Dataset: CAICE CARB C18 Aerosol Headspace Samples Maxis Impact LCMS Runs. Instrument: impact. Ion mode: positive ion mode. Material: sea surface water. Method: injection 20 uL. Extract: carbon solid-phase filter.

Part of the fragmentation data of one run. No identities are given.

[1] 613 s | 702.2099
- moz:149.046 intensity:13
- moz:207.034 intensity:12
- moz:223.066 intensity:46
- moz:267.001 intensity:18
- moz:281.053 intensity:36
- moz:285.012 intensity:17
- moz:297.086 intensity:14
- moz:299.065 intensity:34
- moz:341.018 intensity:26
- moz:355.071 intensity:100
- moz:356.072 intensity:33
- moz:357.067 intensity:20
- moz:359.030 intensity:24
- moz:371.104 intensity:30
- moz:372.102 intensity:15
- moz:373.099 intensity:13
- moz:429.090 intensity:28
- moz:430.089 intensity:14

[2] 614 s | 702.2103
- moz:207.032 intensity:13
- moz:223.064 intensity:44
- moz:224.069 intensity:12
- moz:225.049 intensity:12
- moz:267.000 intensity:26
- moz:281.052 intensity:40
- moz:285.012 intensity:29
- moz:298.083 intensity:11
- moz:299.063 intensity:29
- moz:341.021 intensity:25
- moz:355.070 intensity:100
- moz:356.071 intensity:35
- moz:357.073 intensity:15
- moz:359.028 intensity:23
- moz:360.030 intensity:16
- moz:371.105 intensity:24
- moz:372.104 intensity:12
- moz:429.090 intensity:17

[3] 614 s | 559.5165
- moz:133.088 intensity:3
- moz:133.104 intensity:3
- moz:134.092 intensity:4
- moz:186.996 intensity:3
- moz:193.123 intensity:3
- moz:217.132 intensity:3
- moz:227.224 intensity:4
- moz:255.085 intensity:4
- moz:255.237 intensity:4
- moz:308.305 intensity:4
- moz:395.320 intensity:3
- moz:416.666 intensity:3
- moz:459.198 intensity:3
- moz:476.301 intensity:3
- moz:478.826 intensity:4
- moz:520.276 intensity:3
- moz:557.437 intensity:92
- moz:559.517 intensity:100

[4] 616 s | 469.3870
- moz:129.990 intensity:4
- moz:133.005 intensity:5
- moz:169.148 intensity:5
- moz:169.189 intensity:4
- moz:178.164 intensity:5
- moz:184.887 intensity:5
- moz:203.069 intensity:5
- moz:213.052 intensity:4
- moz:253.312 intensity:4
- moz:269.231 intensity:6
- moz:382.229 intensity:4
- moz:385.173 intensity:5
- moz:387.174 intensity:4
- moz:403.183 intensity:5
- moz:449.408 intensity:4
- moz:453.350 intensity:4
- moz:467.372 intensity:4
- moz:469.387 intensity:100

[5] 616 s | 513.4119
- moz:104.991 intensity:11
- moz:149.059 intensity:9
- moz:184.890 intensity:37
- moz:187.000 intensity:34
- moz:207.204 intensity:8
- moz:213.105 intensity:8
- moz:257.239 intensity:8
- moz:268.996 intensity:16
- moz:292.959 intensity:8
- moz:323.170 intensity:8
- moz:331.156 intensity:9
- moz:350.285 intensity:7
- moz:358.159 intensity:7
- moz:435.102 intensity:8
- moz:467.390 intensity:8
- moz:471.272 intensity:8
- moz:511.068 intensity:8
- moz:513.410 intensity:100

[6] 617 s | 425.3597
- moz:128.956 intensity:8
- moz:140.113 intensity:9
- moz:142.128 intensity:6
- moz:177.022 intensity:9
- moz:184.881 intensity:8
- moz:185.896 intensity:7
- moz:186.892 intensity:6
- moz:233.119 intensity:7
- moz:255.164 intensity:7
- moz:256.003 intensity:7
- moz:341.278 intensity:7
- moz:343.209 intensity:5
- moz:352.156 intensity:7
- moz:383.236 intensity:11
- moz:385.170 intensity:6
- moz:399.661 intensity:6
- moz:403.183 intensity:5
- moz:425.360 intensity:100

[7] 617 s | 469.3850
- moz:104.996 intensity:12
- moz:161.132 intensity:14
- moz:162.904 intensity:7
- moz:171.130 intensity:10
- moz:215.127 intensity:9
- moz:221.100 intensity:8
- moz:240.975 intensity:10
- moz:279.892 intensity:10
- moz:282.838 intensity:12
- moz:283.175 intensity:9
- moz:289.891 intensity:9
- moz:323.114 intensity:8
- moz:326.098 intensity:8
- moz:379.303 intensity:8
- moz:385.178 intensity:12
- moz:386.189 intensity:10
- moz:387.170 intensity:7
- moz:469.385 intensity:100

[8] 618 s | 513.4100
- moz:48.064 intensity:14
- moz:104.999 intensity:12
- moz:122.938 intensity:13
- moz:129.993 intensity:14
- moz:133.090 intensity:12
- moz:175.130 intensity:16
- moz:184.895 intensity:33
- moz:186.994 intensity:44
- moz:255.238 intensity:14
- moz:266.890 intensity:16
- moz:270.004 intensity:13
- moz:270.246 intensity:15
- moz:287.151 intensity:15
- moz:289.877 intensity:12
- moz:368.361 intensity:12
- moz:369.381 intensity:14
- moz:511.375 intensity:17
- moz:513.408 intensity:100

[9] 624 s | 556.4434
- moz:109.101 intensity:78
- moz:130.011 intensity:71
- moz:133.079 intensity:86
- moz:225.050 intensity:69
- moz:268.986 intensity:85
- moz:293.999 intensity:69
- moz:355.078 intensity:78
- moz:355.343 intensity:76
- moz:367.214 intensity:73
- moz:383.654 intensity:85
- moz:392.310 intensity:80
- moz:394.862 intensity:71
- moz:412.843 intensity:76
- moz:413.163 intensity:71
- moz:435.862 intensity:80
- moz:478.870 intensity:100
- moz:480.874 intensity:78
- moz:556.449 intensity:80

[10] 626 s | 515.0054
- moz:104.993 intensity:64
- moz:140.827 intensity:15
- moz:152.112 intensity:11
- moz:184.894 intensity:16
- moz:184.995 intensity:15
- moz:186.999 intensity:100
- moz:188.000 intensity:15
- moz:191.023 intensity:12
- moz:217.077 intensity:11
- moz:224.896 intensity:12
- moz:225.890 intensity:14
- moz:229.048 intensity:12
- moz:243.107 intensity:11
- moz:247.904 intensity:13
- moz:268.999 intensity:74
- moz:472.253 intensity:12
- moz:475.807 intensity:14
- moz:513.408 intensity:49

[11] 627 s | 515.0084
- moz:74.885 intensity:8
- moz:81.059 intensity:8
- moz:104.991 intensity:29
- moz:105.999 intensity:15
- moz:129.986 intensity:8
- moz:177.123 intensity:8
- moz:184.892 intensity:26
- moz:186.999 intensity:100
- moz:218.007 intensity:9
- moz:250.001 intensity:8
- moz:269.001 intensity:46
- moz:270.004 intensity:16
- moz:291.889 intensity:7
- moz:308.906 intensity:10
- moz:323.159 intensity:9
- moz:353.139 intensity:9
- moz:409.325 intensity:9
- moz:513.410 intensity:15

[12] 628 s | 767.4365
- moz:102.127 intensity:16
- moz:103.130 intensity:21
- moz:157.122 intensity:5
- moz:160.800 intensity:8
- moz:187.009 intensity:7
- moz:271.976 intensity:5
- moz:291.889 intensity:5
- moz:519.258 intensity:8
- moz:547.214 intensity:5
- moz:580.773 intensity:5
- moz:684.831 intensity:5
- moz:685.437 intensity:100
- moz:686.158 intensity:5
- moz:686.443 intensity:39
- moz:687.433 intensity:23
- moz:688.456 intensity:7
- moz:689.982 intensity:5
- moz:765.519 intensity:6

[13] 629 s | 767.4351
- moz:102.128 intensity:22
- moz:103.132 intensity:6
- moz:104.999 intensity:3
- moz:108.079 intensity:3
- moz:215.148 intensity:3
- moz:247.823 intensity:3
- moz:268.999 intensity:4
- moz:270.008 intensity:3
- moz:482.449 intensity:3
- moz:520.270 intensity:4
- moz:679.462 intensity:3
- moz:685.437 intensity:100
- moz:686.440 intensity:59
- moz:687.440 intensity:22
- moz:687.719 intensity:3
- moz:688.443 intensity:3
- moz:690.125 intensity:4
- moz:704.440 intensity:4

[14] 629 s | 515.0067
- moz:104.993 intensity:49
- moz:128.957 intensity:7
- moz:133.085 intensity:6
- moz:184.891 intensity:16
- moz:186.997 intensity:100
- moz:205.009 intensity:6
- moz:266.891 intensity:12
- moz:267.893 intensity:9
- moz:269.000 intensity:43
- moz:271.002 intensity:7
- moz:281.305 intensity:6
- moz:294.009 intensity:7
- moz:346.178 intensity:6
- moz:346.792 intensity:6
- moz:348.900 intensity:6
- moz:373.890 intensity:7
- moz:513.405 intensity:12
- moz:513.438 intensity:6

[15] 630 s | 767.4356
- moz:65.061 intensity:2
- moz:102.128 intensity:19
- moz:103.132 intensity:2
- moz:104.990 intensity:3
- moz:108.082 intensity:2
- moz:244.965 intensity:2
- moz:269.002 intensity:4
- moz:294.004 intensity:2
- moz:439.199 intensity:2
- moz:521.268 intensity:3
- moz:684.997 intensity:2
- moz:685.163 intensity:2
- moz:685.436 intensity:100
- moz:686.320 intensity:3
- moz:686.441 intensity:49
- moz:687.163 intensity:3
- moz:687.441 intensity:16
- moz:687.596 intensity:2

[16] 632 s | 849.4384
- moz:104.991 intensity:2
- moz:186.999 intensity:4
- moz:188.145 intensity:2
- moz:189.141 intensity:2
- moz:269.006 intensity:3
- moz:685.442 intensity:100
- moz:686.443 intensity:51
- moz:687.450 intensity:16

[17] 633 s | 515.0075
- moz:104.993 intensity:41
- moz:106.000 intensity:3
- moz:184.892 intensity:5
- moz:186.999 intensity:100
- moz:188.005 intensity:4
- moz:266.892 intensity:3
- moz:269.004 intensity:42
- moz:270.002 intensity:5
- moz:351.009 intensity:3

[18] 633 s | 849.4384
- moz:104.992 intensity:5
- moz:187.002 intensity:6
- moz:685.442 intensity:100
- moz:686.445 intensity:45
- moz:687.450 intensity:12
- moz:688.454 intensity:3

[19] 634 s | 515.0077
- moz:104.993 intensity:37
- moz:184.894 intensity:4
- moz:186.999 intensity:100
- moz:188.002 intensity:5
- moz:266.900 intensity:3
- moz:269.002 intensity:46
- moz:270.006 intensity:2

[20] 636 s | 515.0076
- moz:104.992 intensity:36
- moz:186.998 intensity:100
- moz:188.001 intensity:4
- moz:266.893 intensity:3
- moz:269.001 intensity:52
- moz:270.003 intensity:6

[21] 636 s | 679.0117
- moz:104.992 intensity:12
- moz:186.998 intensity:51
- moz:188.001 intensity:3
- moz:266.895 intensity:3
- moz:269.001 intensity:100
- moz:270.004 intensity:9
- moz:348.897 intensity:3
- moz:351.005 intensity:5
- moz:433.006 intensity:13
- moz:439.204 intensity:4
- moz:495.269 intensity:18
- moz:496.272 intensity:4
- moz:551.331 intensity:16
- moz:552.332 intensity:8
- moz:607.393 intensity:14
- moz:608.396 intensity:8
- moz:663.457 intensity:12
- moz:664.455 intensity:4

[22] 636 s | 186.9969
- moz:103.114 intensity:8
- moz:104.950 intensity:5
- moz:104.991 intensity:100
- moz:106.083 intensity:4
- moz:113.914 intensity:7
- moz:130.079 intensity:8
- moz:147.104 intensity:6
- moz:156.079 intensity:9
- moz:159.084 intensity:6
- moz:160.079 intensity:7
- moz:170.099 intensity:7
- moz:171.103 intensity:8
- moz:171.122 intensity:9
- moz:173.113 intensity:7
- moz:185.106 intensity:6

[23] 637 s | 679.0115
- moz:104.992 intensity:11
- moz:186.997 intensity:54
- moz:188.001 intensity:3
- moz:269.001 intensity:100
- moz:270.005 intensity:7
- moz:351.002 intensity:7
- moz:433.004 intensity:9
- moz:434.009 intensity:2
- moz:439.206 intensity:5
- moz:495.264 intensity:15
- moz:496.267 intensity:7
- moz:551.331 intensity:17
- moz:552.332 intensity:6
- moz:607.387 intensity:14
- moz:608.392 intensity:4
- moz:663.451 intensity:11
- moz:664.456 intensity:4

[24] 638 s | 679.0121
- moz:104.993 intensity:8
- moz:186.996 intensity:54
- moz:188.002 intensity:2
- moz:269.001 intensity:100
- moz:270.004 intensity:6
- moz:351.002 intensity:7
- moz:433.007 intensity:11
- moz:439.206 intensity:3
- moz:495.267 intensity:10
- moz:496.275 intensity:2
- moz:551.330 intensity:9
- moz:552.331 intensity:3
- moz:607.392 intensity:9
- moz:608.390 intensity:5
- moz:663.457 intensity:5
- moz:664.451 intensity:4

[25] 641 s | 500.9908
- moz:61.004 intensity:5
- moz:104.991 intensity:66
- moz:105.993 intensity:6
- moz:120.123 intensity:6
- moz:164.944 intensity:6
- moz:168.028 intensity:6
- moz:172.981 intensity:10
- moz:184.897 intensity:10
- moz:186.997 intensity:100
- moz:189.001 intensity:12
- moz:225.208 intensity:11
- moz:245.126 intensity:6
- moz:254.983 intensity:19
- moz:266.939 intensity:6
- moz:269.000 intensity:40
- moz:270.002 intensity:6
- moz:271.000 intensity:10
- moz:374.855 intensity:6

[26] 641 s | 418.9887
- moz:104.992 intensity:87
- moz:131.111 intensity:8
- moz:172.982 intensity:11
- moz:175.036 intensity:7
- moz:184.889 intensity:12
- moz:186.159 intensity:8
- moz:186.995 intensity:100
- moz:187.994 intensity:6
- moz:195.999 intensity:6
- moz:246.089 intensity:6
- moz:254.986 intensity:23
- moz:265.109 intensity:8
- moz:269.002 intensity:18
- moz:320.895 intensity:7
- moz:352.667 intensity:6
- moz:352.697 intensity:6
- moz:371.107 intensity:6
- moz:403.191 intensity:7

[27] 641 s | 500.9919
- moz:104.991 intensity:68
- moz:172.983 intensity:18
- moz:175.033 intensity:7
- moz:186.997 intensity:100
- moz:187.997 intensity:9
- moz:199.006 intensity:7
- moz:225.122 intensity:7
- moz:254.986 intensity:17
- moz:262.984 intensity:16
- moz:269.001 intensity:32
- moz:269.035 intensity:11
- moz:270.007 intensity:16
- moz:324.274 intensity:7
- moz:338.974 intensity:10
- moz:356.990 intensity:7
- moz:366.936 intensity:7
- moz:420.975 intensity:10
- moz:455.045 intensity:8

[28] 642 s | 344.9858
- moz:59.027 intensity:10
- moz:77.884 intensity:8
- moz:104.991 intensity:100
- moz:105.029 intensity:11
- moz:180.975 intensity:14
- moz:180.994 intensity:10
- moz:198.990 intensity:16
- moz:214.168 intensity:11
- moz:222.896 intensity:9
- moz:234.880 intensity:8
- moz:254.977 intensity:9
- moz:262.984 intensity:74
- moz:268.947 intensity:10
- moz:278.973 intensity:10
- moz:293.000 intensity:8
- moz:296.996 intensity:8
- moz:310.326 intensity:11
- moz:320.781 intensity:11

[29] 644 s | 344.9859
- moz:98.976 intensity:11
- moz:102.968 intensity:11
- moz:104.991 intensity:100
- moz:105.999 intensity:10
- moz:154.938 intensity:10
- moz:165.086 intensity:10
- moz:180.980 intensity:14
- moz:194.951 intensity:10
- moz:200.997 intensity:10
- moz:220.976 intensity:10
- moz:241.883 intensity:10
- moz:260.951 intensity:13
- moz:260.960 intensity:17
- moz:262.983 intensity:40
- moz:263.899 intensity:11
- moz:263.983 intensity:14
- moz:277.035 intensity:10
- moz:308.957 intensity:10

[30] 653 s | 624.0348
- moz:455.992 intensity:2
- moz:477.989 intensity:5
- moz:540.004 intensity:12
- moz:558.016 intensity:4
- moz:622.029 intensity:100

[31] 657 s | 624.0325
- moz:331.955 intensity:2
- moz:393.970 intensity:3
- moz:413.979 intensity:3
- moz:415.971 intensity:3
- moz:455.984 intensity:3
- moz:475.993 intensity:2
- moz:477.988 intensity:7
- moz:540.007 intensity:12
- moz:558.020 intensity:5
- moz:622.029 intensity:100
- moz:624.034 intensity:3

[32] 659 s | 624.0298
- moz:393.971 intensity:3
- moz:475.992 intensity:3
- moz:477.988 intensity:4
- moz:540.006 intensity:13
- moz:558.016 intensity:3
- moz:622.029 intensity:100
- moz:624.032 intensity:2

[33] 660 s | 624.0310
- moz:331.955 intensity:2
- moz:393.969 intensity:6
- moz:415.973 intensity:3
- moz:455.987 intensity:4
- moz:475.993 intensity:4
- moz:477.992 intensity:7
- moz:540.006 intensity:14
- moz:558.014 intensity:4
- moz:622.029 intensity:100
- moz:624.037 intensity:3
